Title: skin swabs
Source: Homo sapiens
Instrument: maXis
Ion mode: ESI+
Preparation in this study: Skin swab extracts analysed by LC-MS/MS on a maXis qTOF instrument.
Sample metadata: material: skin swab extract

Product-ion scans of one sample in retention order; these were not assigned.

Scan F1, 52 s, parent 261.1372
95.080   11 | 132.102   10 |
185.161   9 | 196.141   13 |
197.124   10 | 206.148   19 |
225.118   9 | 242.144   13 |
243.132   100

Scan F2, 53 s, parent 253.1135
103.041   23 | 114.051   16 |
132.159   5 | 139.052   19 |
166.086   26 | 206.136   79 |
207.110   13 | 207.150   64 |
209.112   7 | 212.889   25 |
237.218   28 | 253.115   100

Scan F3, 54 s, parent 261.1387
86.096   41 | 102.059   22 |
132.100   100 | 132.153   31 |
171.111   29 | 197.129   79 |
242.149   23 | 243.131   71 |
244.103   50 | 244.139   30

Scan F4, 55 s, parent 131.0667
86.068   5 | 86.093   39 |
113.059   31 | 131.070   100

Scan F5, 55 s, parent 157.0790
95.972   12 | 139.076   17 |
157.082   100

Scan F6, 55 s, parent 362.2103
97.102   9 | 106.045   6 |
132.102   7 | 157.080   21 |
169.098   5 | 228.120   100 |
228.172   9 | 228.224   8 |
229.126   18 | 230.084   8 |
230.116   6 | 231.078   7 |
258.823   5 | 286.050   6 |
343.211   7 | 344.100   5 |
344.152   8 | 360.129   5

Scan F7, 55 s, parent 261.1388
132.099   19 | 136.917   17 |
197.125   13 | 198.127   13 |
209.024   16 | 213.087   11 |
243.069   15 | 243.133   100 |
243.167   11 | 245.998   8

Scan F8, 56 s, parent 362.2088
89.059   6 | 140.029   8 |
150.062   6 | 156.989   5 |
157.082   19 | 169.132   5 |
186.099   8 | 198.098   6 |
206.140   5 | 213.086   6 |
215.013   5 | 215.143   5 |
217.995   8 | 228.117   100 |
228.157   5 | 229.007   4 |
229.122   13 | 230.108   5 |
231.056   6 | 233.086   4 |
297.107   5 | 346.200   5

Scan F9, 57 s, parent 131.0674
95.045   35 | 113.963   25 |
131.068   100

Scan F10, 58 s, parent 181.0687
86.095   9 | 97.970   9 |
101.056   10 | 120.108   10 |
134.055   11 | 139.036   9 |
141.966   8 | 154.071   8 |
157.969   9 | 158.969   11 |
163.057   12 | 165.112   7 |
176.991   12 | 181.069   100

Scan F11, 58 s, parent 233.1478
86.094   41 | 87.097   20 |
129.956   10 | 175.107   17 |
181.078   22 | 215.025   24 |
231.081   22 | 233.151   100

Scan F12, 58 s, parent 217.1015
85.097   14 | 121.063   16 |
133.929   15 | 195.928   12 |
213.084   16 | 217.106   100

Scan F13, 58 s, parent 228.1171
87.096   1 | 115.085   1 |
116.068   1 | 118.081   1 |
141.950   1 | 145.956   1 |
183.112   5 | 184.106   1 |
196.246   1 | 209.076   1 |
212.091   1 | 228.119   100

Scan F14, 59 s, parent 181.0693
139.040   11 | 141.956   20 |
144.984   14 | 163.938   10 |
181.072   100

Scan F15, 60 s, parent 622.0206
228.120   7 | 244.091   8 |
269.937   10 | 284.955   8 |
287.955   8 | 290.924   9 |
315.090   6 | 359.139   6 |
410.223   12 | 416.024   5 |
418.166   9 | 433.980   7 |
475.988   6 | 476.989   6 |
477.989   8 | 496.032   6 |
518.005   7 | 522.213   5 |
522.719   9 | 538.262   6 |
608.109   6 | 622.029   100

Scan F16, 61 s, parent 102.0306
79.010   100

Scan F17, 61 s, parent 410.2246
188.070   6 | 205.094   20 |
206.137   100 | 207.137   13

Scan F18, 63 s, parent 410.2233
188.067   7 | 188.125   6 |
205.092   16 | 206.096   10 |
206.137   100

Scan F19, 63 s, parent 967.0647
170.112   6 | 228.115   10 |
228.163   5 | 359.939   5 |
376.837   6 | 432.206   4 |
454.936   8 | 483.982   4 |
561.123   5 | 609.973   5 |
620.663   4 | 650.889   5 |
666.085   9 | 677.971   11 |
756.730   4 | 789.998   13 |
921.866   6 | 922.011   100 |
922.361   5 | 923.007   18 |
923.226   7

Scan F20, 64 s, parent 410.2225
172.069   7 | 188.071   33 |
188.136   7 | 190.075   11 |
205.096   37 | 205.159   13 |
206.137   100 | 206.169   12 |
208.140   14 | 246.087   6 |
284.187   9 | 294.183   7 |
340.957   6

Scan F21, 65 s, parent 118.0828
77.020   11 | 118.083   100

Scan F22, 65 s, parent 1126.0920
146.061   6 | 188.070   54 |
205.095   100 | 206.099   12 |
246.121   4 | 426.191   6 |
639.164   4 | 837.567   5 |
867.016   5 | 922.007   43 |
922.999   8 | 924.080   6

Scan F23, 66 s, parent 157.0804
97.098   21 | 157.082   100

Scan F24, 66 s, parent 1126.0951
170.076   9 | 188.068   68 |
189.073   20 | 205.095   100 |
206.072   8 | 206.099   43 |
207.057   6 | 300.197   8 |
361.183   8 | 585.051   6 |
658.971   6 | 678.003   6 |
700.611   5 | 717.379   6 |
718.552   7 | 759.612   8 |
916.075   6 | 922.011   35 |
922.999   8 | 938.038   5 |
1023.055   7 | 1038.949   7

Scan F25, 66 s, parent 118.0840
117.115   18 | 118.065   26 |
118.083   100 | 118.123   20

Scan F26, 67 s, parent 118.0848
101.219   3 | 118.087   100

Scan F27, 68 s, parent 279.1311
115.075   64 | 116.068   59 |
180.906   44 | 180.982   15 |
200.060   59 | 213.915   48 |
219.021   81 | 234.105   57 |
234.158   45 | 238.943   62 |
259.234   64 | 263.094   100 |
263.243   65

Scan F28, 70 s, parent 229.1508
84.039   3 | 86.093   6 |
95.084   4 | 116.070   13 |
117.071   3 | 118.091   1 |
142.988   3 | 145.946   2 |
169.025   3 | 183.112   26 |
183.151   3 | 184.125   4 |
184.985   3 | 186.952   2 |
229.152   100

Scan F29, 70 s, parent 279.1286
136.073   100 | 145.083   18 |
188.044   20 | 235.140   46 |
242.105   15 | 246.073   41 |
260.108   23

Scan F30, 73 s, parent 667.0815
168.917   10 | 207.131   14 |
229.926   15 | 258.091   10 |
289.956   13 | 291.936   8 |
351.963   19 | 373.967   14 |
393.974   8 | 397.968   11 |
457.951   10 | 494.990   13 |
518.012   9 | 521.106   6 |
539.999   19 | 547.179   11 |
558.961   13 | 570.119   8 |
622.026   100 | 623.038   27 |
624.041   8 | 638.133   10

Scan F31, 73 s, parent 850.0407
205.077   27 | 226.103   16 |
227.075   20 | 228.150   18 |
249.056   13 | 277.143   14 |
354.912   18 | 484.143   13 |
491.057   18 | 543.953   13 |
559.085   15 | 562.720   14 |
563.967   17 | 577.973   15 |
616.899   20 | 655.979   22 |
678.967   14 | 694.994   13 |
758.709   14 | 807.997   100 |
808.076   21 | 809.004   13

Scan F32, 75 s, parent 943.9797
176.107   24 | 205.091   25 |
400.938   12 | 489.019   18 |
509.991   14 | 552.653   8 |
594.834   10 | 734.992   12 |
750.120   17 | 842.698   16 |
897.824   10 | 897.862   10 |
943.986   100

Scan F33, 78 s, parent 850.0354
188.073   17 | 206.102   14 |
248.915   15 | 263.102   11 |
287.988   14 | 290.787   10 |
319.931   10 | 345.209   9 |
419.993   9 | 472.875   9 |
543.941   12 | 553.026   10 |
555.761   7 | 645.181   8 |
673.986   9 | 677.138   9 |
677.770   11 | 677.966   10 |
717.941   9 | 747.036   11 |
807.992   100 | 808.991   32

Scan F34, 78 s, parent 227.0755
83.087   18 | 114.966   11 |
118.109   29 | 145.928   29 |
154.061   16 | 165.050   33 |
183.113   54 | 184.964   17 |
186.959   15 | 198.044   22 |
205.899   29 | 209.184   16 |
211.105   18 | 211.170   12 |
212.149   23 | 227.078   100

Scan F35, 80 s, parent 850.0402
183.952   23 | 205.098   21 |
208.089   17 | 229.248   5 |
270.974   30 | 341.953   14 |
391.938   11 | 412.902   12 |
462.107   12 | 477.198   14 |
543.971   10 | 583.966   22 |
613.990   11 | 675.979   26 |
680.044   8 | 808.003   100 |
808.989   6 | 809.032   14 |
810.276   5 | 848.103   13

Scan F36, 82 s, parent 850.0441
188.070   39 | 205.095   31 |
227.074   43 | 228.117   36 |
248.910   23 | 262.892   23 |
403.177   24 | 421.004   20 |
441.063   20 | 444.990   15 |
451.945   31 | 470.802   33 |
495.137   25 | 520.205   19 |
536.116   15 | 612.062   18 |
675.991   25 | 677.979   15 |
693.986   15 | 788.021   22 |
808.009   100 | 846.337   28

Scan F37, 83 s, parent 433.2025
170.062   11 | 188.043   5 |
188.067   100 | 189.082   22 |
196.129   13 | 205.095   96 |
205.151   15 | 206.088   14 |
211.938   5 | 224.082   5 |
226.984   9 | 227.082   35 |
228.126   42 | 231.175   18 |
231.202   17 | 247.970   12 |
312.184   12 | 389.967   8

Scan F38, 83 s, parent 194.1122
135.037   20 | 179.072   17 |
194.113   100

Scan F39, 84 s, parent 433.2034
188.069   43 | 189.074   7 |
193.074   5 | 198.014   8 |
205.050   6 | 205.095   100 |
206.089   16 | 227.073   15 |
227.176   6 | 228.126   16 |
316.149   9 | 320.218   5 |
431.074   11

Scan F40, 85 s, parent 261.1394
132.100   26 | 198.110   20 |
209.116   6 | 216.143   4 |
220.052   5 | 243.128   4 |
244.119   21 | 257.985   7 |
261.142   100

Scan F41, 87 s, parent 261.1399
84.042   11 | 86.102   12 |
129.064   10 | 130.048   10 |
132.100   100 | 133.105   12 |
150.057   10 | 198.112   36 |
213.088   11 | 216.081   14 |
243.140   10 | 245.096   11 |
259.248   13

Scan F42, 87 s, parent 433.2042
188.068   61 | 191.862   12 |
205.094   100 | 206.097   19 |
226.094   9 | 228.131   35 |
300.692   7 | 352.186   11

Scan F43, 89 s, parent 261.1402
86.094   19 | 130.047   7 |
132.100   100 | 133.104   18 |
135.916   6 | 142.028   8 |
143.117   8 | 164.107   7 |
167.083   13 | 177.089   8 |
198.110   35 | 206.911   5 |
213.084   12 | 215.077   8 |
243.134   16 | 244.118   12 |
245.092   15 | 245.118   7

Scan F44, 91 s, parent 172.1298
93.067   22 | 131.967   20 |
137.096   72 | 150.015   19 |
154.120   100

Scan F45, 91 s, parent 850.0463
209.017   20 | 225.102   17 |
228.905   11 | 229.187   22 |
337.041   9 | 346.967   11 |
378.096   10 | 390.179   18 |
563.965   14 | 584.007   8 |
597.981   4 | 670.038   16 |
675.975   11 | 676.991   14 |
761.920   12 | 764.484   11 |
807.811   7 | 808.007   100 |
808.990   34 | 814.087   9

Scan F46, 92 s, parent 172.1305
95.083   3 | 119.088   14 |
131.068   5 | 131.926   5 |
137.094   4 | 154.120   60 |
154.149   5 | 155.125   11 |
155.972   3 | 172.132   100

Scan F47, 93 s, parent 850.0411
228.117   15 | 238.951   20 |
261.147   23 | 306.850   15 |
319.941   13 | 362.700   19 |
370.147   14 | 411.944   22 |
419.996   16 | 470.968   14 |
482.980   15 | 584.976   17 |
620.157   19 | 644.166   21 |
646.102   13 | 653.056   20 |
685.192   15 | 745.888   12 |
756.017   13 | 758.962   17 |
808.004   100 | 810.013   12

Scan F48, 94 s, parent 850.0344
227.916   28 | 236.971   22 |
299.929   17 | 316.829   21 |
330.132   20 | 344.931   21 |
368.972   16 | 377.947   20 |
416.957   19 | 501.987   16 |
524.969   23 | 543.965   16 |
591.582   23 | 595.844   23 |
656.004   21 | 668.242   24 |
670.057   19 | 799.135   18 |
807.998   100 | 808.996   53 |
810.370   18 | 850.034   29

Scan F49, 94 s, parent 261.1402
84.040   5 | 86.093   11 |
86.106   6 | 99.984   3 |
102.086   4 | 110.069   4 |
131.053   8 | 132.102   21 |
133.126   5 | 136.067   4 |
159.090   2 | 169.079   3 |
198.113   15 | 243.054   3 |
243.139   9 | 244.118   10 |
245.133   3 | 247.113   3 |
261.143   100

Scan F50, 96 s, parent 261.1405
95.084   3 | 104.051   5 |
110.066   3 | 120.079   8 |
130.043   10 | 132.099   23 |
133.104   6 | 144.063   6 |
144.081   10 | 144.120   6 |
167.061   2 | 167.082   6 |
170.113   3 | 198.112   7 |
199.115   3 | 214.087   5 |
221.932   4 | 244.125   8 |
245.083   4 | 261.140   100

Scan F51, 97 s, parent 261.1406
114.054   3 | 130.046   3 |
132.100   35 | 142.053   4 |
144.081   1 | 150.035   3 |
159.098   3 | 170.114   2 |
177.948   4 | 198.108   9 |
208.955   3 | 226.114   3 |
232.138   4 | 244.078   4 |
244.116   15 | 245.041   3 |
245.088   3 | 245.110   2 |
247.087   2 | 251.072   5 |
261.143   100

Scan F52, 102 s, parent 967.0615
677.981   7 | 789.998   16 |
922.010   100 | 923.002   28

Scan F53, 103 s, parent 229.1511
86.095   10 | 116.068   58 |
132.102   11 | 182.986   4 |
186.098   5 | 186.129   6 |
209.927   4 | 229.153   100

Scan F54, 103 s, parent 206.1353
102.055   11 | 111.051   8 |
170.123   10 | 184.986   10 |
188.134   15 | 206.138   100

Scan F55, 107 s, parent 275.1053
132.097   86 | 214.162   67 |
217.102   75 | 241.104   60 |
256.118   100 | 260.111   65 |
273.152   68

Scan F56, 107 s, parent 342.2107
103.034   22 | 139.048   35 |
156.073   20 | 163.071   16 |
173.094   39 | 191.094   29 |
250.047   22 | 250.157   36 |
256.125   28 | 263.146   26 |
297.150   100 | 300.032   21 |
326.316   19 | 337.973   40

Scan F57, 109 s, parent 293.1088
86.094   23 | 107.066   27 |
120.078   52 | 136.074   58 |
152.081   33 | 164.916   21 |
166.085   33 | 167.967   24 |
182.078   43 | 192.136   39 |
205.089   30 | 214.047   23 |
240.012   13 | 247.102   14 |
248.107   19 | 253.160   24 |
279.992   27 | 291.199   16 |
293.107   100

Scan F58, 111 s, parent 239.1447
89.057   15 | 121.040   10 |
133.083   88 | 134.086   8 |
177.132   9 | 184.148   10 |
197.129   7 | 221.145   7 |
239.148   100

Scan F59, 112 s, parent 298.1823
113.096   14 | 114.053   12 |
146.083   10 | 207.122   15 |
209.866   11 | 244.165   8 |
247.247   8 | 251.187   9 |
253.125   73 | 253.198   11 |
254.130   29 | 256.234   5 |
280.164   8 | 282.192   10 |
283.172   29 | 296.108   7 |
296.136   12 | 298.186   100

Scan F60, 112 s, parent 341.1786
110.073   35 | 130.076   36 |
133.081   25 | 138.064   40 |
150.097   32 | 153.051   33 |
198.119   31 | 229.086   25 |
240.101   31 | 251.147   25 |
252.094   27 | 269.075   38 |
298.156   31 | 304.178   25 |
307.094   15 | 322.131   23 |
341.177   100

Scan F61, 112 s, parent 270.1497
89.063   12 | 103.039   17 |
103.073   9 | 119.066   10 |
121.083   16 | 131.071   10 |
133.084   31 | 151.095   12 |
169.101   6 | 192.060   6 |
207.089   8 | 207.121   23 |
216.070   6 | 223.129   5 |
227.173   7 | 235.116   29 |
237.218   6 | 253.126   100 |
254.132   8

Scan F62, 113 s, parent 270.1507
103.035   41 | 103.080   8 |
117.089   9 | 131.067   10 |
133.081   8 | 165.062   5 |
207.121   9 | 227.173   8 |
235.124   18 | 236.117   8 |
239.145   11 | 253.125   100 |
254.133   7 | 254.154   8

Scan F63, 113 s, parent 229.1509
86.095   19 | 116.068   82 |
158.959   26 | 186.106   26 |
210.165   5 | 211.055   9 |
229.153   100
